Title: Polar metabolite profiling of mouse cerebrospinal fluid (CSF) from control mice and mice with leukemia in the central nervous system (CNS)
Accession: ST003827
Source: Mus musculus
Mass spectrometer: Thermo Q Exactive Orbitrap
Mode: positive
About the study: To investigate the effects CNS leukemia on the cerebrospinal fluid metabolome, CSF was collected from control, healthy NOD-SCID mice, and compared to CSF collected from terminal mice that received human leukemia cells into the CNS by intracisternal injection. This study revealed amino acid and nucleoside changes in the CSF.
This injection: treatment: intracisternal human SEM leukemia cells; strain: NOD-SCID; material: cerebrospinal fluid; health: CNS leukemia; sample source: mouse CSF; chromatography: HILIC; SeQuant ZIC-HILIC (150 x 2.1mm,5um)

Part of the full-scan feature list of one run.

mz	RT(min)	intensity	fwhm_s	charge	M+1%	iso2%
236.102	4.85	1.1e5	25	-	-	-
120.102	4.87	1.0e6	11	-	-	-
108.044	4.87	1.3e5	30	-	-	-
100.076	4.87	1.1e5	8	-	-	-
187.060	4.87	9.5e4	22	-	-	-
317.134	4.90	1.2e5	16	-	-	-
358.112	4.90	1.1e5	13	-	-	-
206.044	4.92	4.1e5	32	-	-	-
154.159	4.92	1.9e5	16	-	-	-
128.107	4.92	1.4e5	11	-	-	-
143.034	4.92	1.1e5	25	-	-	-
301.138	4.95	1.9e6	24	1	14	-
247.092	4.95	9.6e5	32	1	15	-
221.092	4.95	9.2e5	29	-	-	-
217.140	4.95	4.9e5	19	-	-	-
150.076	4.95	4.2e5	33	-	-	-
292.102	4.95	4.1e5	40	-	-	-
103.054	4.95	3.4e5	17	-	-	-
118.065	4.95	3.2e5	27	-	-	-
283.128	4.95	2.9e5	21	-	-	-
199.116	4.95	2.7e5	25	-	-	-
175.116	4.95	2.2e5	22	-	-	-
178.117	4.95	2.2e5	22	-	-	-
149.060	4.95	2.1e5	21	-	-	-
131.049	4.95	1.8e5	16	-	-	-
403.004	4.95	1.4e5	40	-	-	-
254.124	4.95	1.4e5	19	-	-	-
168.113	4.95	1.3e5	24	-	-	-
163.050	4.95	1.3e5	46	-	-	-
208.060	4.95	1.2e5	17	-	-	-
118.050	4.95	1.1e5	8	-	-	-
160.087	4.95	9.4e4	14	-	-	-
111.081	4.98	1.1e6	21	-	-	-
373.123	4.98	5.5e5	25	-	-	-
264.133	4.98	2.6e5	21	-	-	-
238.070	4.98	2.1e5	27	-	-	-
336.022	4.98	1.7e5	59	-	-	-
207.112	4.98	1.7e5	19	-	-	-
174.106	4.98	1.4e5	11	-	-	-
129.099	4.98	1.4e5	13	-	-	-
250.051	4.98	1.3e5	16	-	-	-
260.112	4.98	1.2e5	25	-	-	-
330.128	4.98	1.2e5	33	-	-	-
128.101	5.00	1.6e6	22	-	-	-
152.107	5.00	4.2e5	19	-	-	-
233.084	5.00	4.0e5	49	-	-	-
140.079	5.00	3.2e5	19	-	-	-
176.121	5.00	3.1e5	14	-	-	-
182.190	5.00	2.4e5	21	-	-	-
223.071	5.00	1.1e5	8	-	-	-
176.175	5.00	9.9e4	10	-	-	-
245.058	5.03	3.6e5	19	-	-	-
158.090	5.03	3.2e5	21	-	-	-
169.084	5.03	2.5e5	27	-	-	-
190.086	5.03	1.7e5	19	-	-	-
228.097	5.03	1.2e5	22	-	-	-
265.081	5.03	1.1e5	10	-	-	-
210.087	5.03	1.1e5	25	-	-	-
152.082	5.06	1.7e5	21	-	-	-
178.097	5.08	1.1e5	40	-	-	-
97.028	5.11	1.4e5	19	-	-	-
248.102	5.11	1.1e5	21	-	-	-
197.044	5.11	1.0e5	19	-	-	-
183.076	5.14	1.7e6	55	1	12	6
160.060	5.14	1.1e6	33	1	8	-
115.039	5.14	4.8e5	16	-	-	-
414.227	5.14	1.3e5	13	-	-	-
142.061	5.14	1.3e5	13	-	-	-
103.039	5.16	5.5e5	29	-	-	-
291.118	5.16	1.5e5	52	-	-	-
343.065	5.16	1.1e5	21	-	-	-
299.075	5.16	1.0e5	11	-	-	-
277.091	5.16	9.8e4	10	-	-	-
90.217	5.16	9.5e4	52	-	-	-
330.081	5.19	5.5e5	27	-	-	-
112.050	5.19	4.8e5	17	-	-	-
364.123	5.19	4.3e5	33	-	-	-
414.042	5.19	2.0e5	35	-	-	-
413.777	5.19	1.1e5	13	-	-	-
198.080	5.19	1.1e5	10	-	-	-
116.034	5.22	2.7e5	17	-	-	-
283.139	5.22	1.2e5	29	-	-	-
156.078	5.22	1.1e5	27	-	-	-
142.073	5.22	1.1e5	17	-	-	-
173.083	5.24	5.9e5	17	-	-	-
205.070	5.24	2.2e5	41	-	-	-
140.082	5.24	1.3e5	49	-	-	-
199.088	5.24	9.9e4	13	-	-	-
86.060	5.27	1.0e6	10	-	-	-
199.180	5.27	2.1e5	30	-	-	-
222.122	5.27	1.2e5	27	-	-	-
173.070	5.27	1.1e5	11	-	-	-
173.031	5.29	2.4e5	21	-	-	-
266.113	5.29	2.0e5	41	-	-	-
122.060	5.29	1.3e5	32	-	-	-
191.164	5.29	1.2e5	43	-	-	-
419.314	5.29	1.1e5	19	-	-	-
173.084	5.32	7.4e5	17	-	-	-
109.076	5.32	2.6e5	29	-	-	-
262.164	5.32	2.3e5	33	-	-	-
235.092	5.32	2.1e5	32	-	-	-
173.081	5.32	1.7e5	25	-	-	-
181.049	5.32	1.2e5	25	-	-	-
317.086	5.32	1.1e5	17	-	-	-
98.060	5.32	9.5e4	8	-	-	-
173.098	5.35	4.7e5	22	-	-	-
138.074	5.35	2.5e5	22	-	-	-
173.105	5.35	2.1e5	14	-	-	-
126.079	5.35	1.5e5	13	-	-	-
174.089	5.37	8.3e5	21	1	10	-
329.114	5.37	3.9e5	11	-	-	-
108.068	5.37	3.8e5	22	-	-	-
258.108	5.37	3.1e5	27	-	-	-
810.054	5.37	1.5e5	49	-	-	-
314.134	5.37	1.5e5	59	-	-	-
335.015	5.37	1.1e5	40	-	-	-
413.982	5.40	6.5e5	78	-	-	-
813.973	5.40	5.1e5	79	-	-	-
413.968	5.40	2.8e5	92	-	-	-
173.152	5.40	2.5e5	19	-	-	-
185.164	5.40	2.5e5	17	-	-	-
278.113	5.40	1.5e5	29	-	-	-
341.114	5.40	1.1e5	10	-	-	-
420.955	5.40	1.0e5	11	-	-	-
86.060	5.43	1.6e6	17	-	-	-
175.071	5.43	5.3e5	22	-	-	-
126.066	5.43	2.9e5	27	-	-	-
145.069	5.43	1.9e5	22	-	-	-
208.060	5.43	1.3e5	21	-	-	-
136.062	5.43	1.0e5	19	-	-	-
121.072	5.45	2.3e5	13	-	-	-
151.050	5.45	9.5e4	16	-	-	-
348.109	5.48	1.4e5	14	-	-	-
142.159	5.51	3.2e5	19	-	-	-
417.996	5.51	1.8e5	56	-	-	-
102.128	5.53	9.5e5	17	-	-	-
230.113	5.53	8.1e5	24	1	10	-
379.971	5.53	1.7e5	25	-	-	-
535.091	5.53	9.8e4	10	-	-	-
414.028	5.56	5.0e5	57	-	-	-
364.989	5.56	1.9e5	17	-	-	-
396.979	5.56	1.8e5	30	-	-	-
413.782	5.56	1.6e5	60	-	-	-
103.500	5.56	1.4e5	68	-	-	-
190.180	5.56	1.3e5	10	-	-	-
380.964	5.56	1.3e5	25	-	-	-
139.113	5.56	9.8e4	16	-	-	-
190.050	5.56	9.6e4	19	-	-	-
413.976	5.59	7.8e5	81	-	-	-
192.077	5.59	6.1e5	30	-	-	-
168.011	5.59	4.3e5	57	-	-	-
192.094	5.59	4.1e5	35	-	-	-
192.098	5.59	2.4e5	22	-	-	-
351.009	5.59	2.1e5	73	-	-	-
418.008	5.59	2.1e5	13	-	-	-
414.227	5.59	1.5e5	21	-	-	-
259.103	5.59	1.2e5	10	-	-	-
395.994	5.59	1.2e5	32	-	-	-
91.107	5.59	1.1e5	17	-	-	-
420.955	5.61	1.0e5	8	-	-	-
414.034	5.64	7.2e5	81	-	-	-
414.042	5.64	2.7e5	13	-	-	-
378.968	5.67	1.0e6	81	-	-	-
89.997	5.67	6.3e5	73	-	-	-
89.995	5.67	5.1e5	81	-	-	-
90.108	5.67	1.9e5	65	-	-	-
245.149	5.67	1.5e5	32	-	-	-
413.775	5.67	1.5e5	16	-	-	-
90.107	5.67	1.5e5	73	-	-	-
442.036	5.69	5.0e5	84	-	-	-
514.036	5.72	9.2e5	11	1	26	-
127.050	5.72	9.0e5	13	-	-	-
438.059	5.72	7.8e5	13	-	-	-
226.131	5.72	7.1e5	6	-	-	-
243.061	5.72	6.5e5	43	-	-	-
301.102	5.72	6.4e5	22	-	-	-
304.065	5.72	4.6e5	13	-	-	-
312.070	5.72	4.4e5	35	-	-	-
288.071	5.72	4.0e5	14	-	-	-
398.976	5.72	3.9e5	10	-	-	-
403.004	5.72	3.9e5	10	-	-	-
300.071	5.72	3.1e5	14	-	-	-
714.991	5.72	2.8e5	11	-	-	-
207.105	5.72	2.5e5	35	-	-	-
521.043	5.72	2.3e5	11	-	-	-
710.995	5.72	1.9e5	13	-	-	-
241.081	5.74	1.7e6	13	-	-	-
274.091	5.74	1.7e6	16	1	12	-
248.076	5.74	1.4e6	17	-	-	-
245.076	5.74	1.3e6	14	-	-	-
331.113	5.74	1.1e6	36	1	15	-
247.092	5.74	1.0e6	19	-	-	-
256.092	5.74	1.0e6	13	-	-	-
272.076	5.74	9.4e5	25	1	17	-
273.060	5.74	8.5e5	22	-	-	-
227.066	5.74	8.2e5	11	-	-	-
290.086	5.74	7.9e5	17	-	-	-
199.071	5.74	7.7e5	25	-	-	-
285.071	5.74	7.3e5	13	-	-	-
275.076	5.74	6.5e5	10	-	-	-
